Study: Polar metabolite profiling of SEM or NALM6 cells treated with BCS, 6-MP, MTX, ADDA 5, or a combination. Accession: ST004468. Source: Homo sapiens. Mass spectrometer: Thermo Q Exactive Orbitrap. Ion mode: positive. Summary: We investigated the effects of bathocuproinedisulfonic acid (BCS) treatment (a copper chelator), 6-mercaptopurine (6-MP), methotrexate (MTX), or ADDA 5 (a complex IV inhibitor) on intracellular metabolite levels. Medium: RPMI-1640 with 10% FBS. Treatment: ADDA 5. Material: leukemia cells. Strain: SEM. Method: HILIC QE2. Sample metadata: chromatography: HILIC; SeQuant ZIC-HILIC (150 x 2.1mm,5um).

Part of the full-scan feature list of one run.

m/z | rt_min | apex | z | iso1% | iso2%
107.060 | 3.84 | 1.5e6 | - | - | -
158.092 | 3.84 | 1.0e6 | - | - | -
86.084 | 3.84 | 6.5e5 | - | - | -
96.056 | 3.84 | 5.7e5 | - | - | -
99.068 | 3.84 | 5.3e5 | - | - | -
84.044 | 3.84 | 4.8e5 | - | - | -
96.068 | 3.84 | 4.4e5 | - | - | -
111.079 | 3.84 | 4.1e5 | - | - | -
235.130 | 3.84 | 2.8e5 | - | - | -
205.120 | 3.84 | 2.3e5 | - | - | -
86.073 | 3.84 | 2.1e5 | - | - | -
141.113 | 3.84 | 2.0e5 | - | - | -
224.150 | 3.84 | 1.9e5 | - | - | -
151.061 | 3.84 | 1.9e5 | - | - | -
98.060 | 3.84 | 1.8e5 | - | - | -
110.060 | 3.84 | 1.5e5 | - | - | -
133.062 | 3.84 | 1.5e5 | - | - | -
226.130 | 3.84 | 1.4e5 | - | - | -
163.133 | 3.84 | 1.4e5 | - | - | -
150.103 | 3.94 | 9.1e5 | - | - | -
245.151 | 3.94 | 1.9e5 | - | - | -
124.098 | 3.94 | 1.5e5 | - | - | -
104.071 | 3.96 | 9.4e5 | - | - | -
306.263 | 3.96 | 1.7e5 | - | - | -
270.146 | 3.96 | 1.6e5 | - | - | -
140.016 | 3.96 | 1.5e5 | - | - | -
230.066 | 3.99 | 7.7e5 | - | - | -
155.045 | 3.99 | 2.4e5 | - | - | -
173.064 | 3.99 | 2.4e5 | - | - | -
239.148 | 3.99 | 1.4e5 | - | - | -
124.091 | 4.01 | 1.5e6 | - | - | -
96.056 | 4.01 | 7.5e5 | - | - | -
99.068 | 4.01 | 6.0e5 | - | - | -
324.016 | 4.01 | 3.4e5 | - | - | -
336.109 | 4.01 | 3.4e5 | - | - | -
342.027 | 4.01 | 3.3e5 | - | - | -
359.053 | 4.01 | 1.4e5 | - | - | -
433.330 | 4.01 | 1.3e5 | - | - | -
309.064 | 4.06 | 1.2e6 | - | - | -
154.050 | 4.06 | 5.0e5 | - | - | -
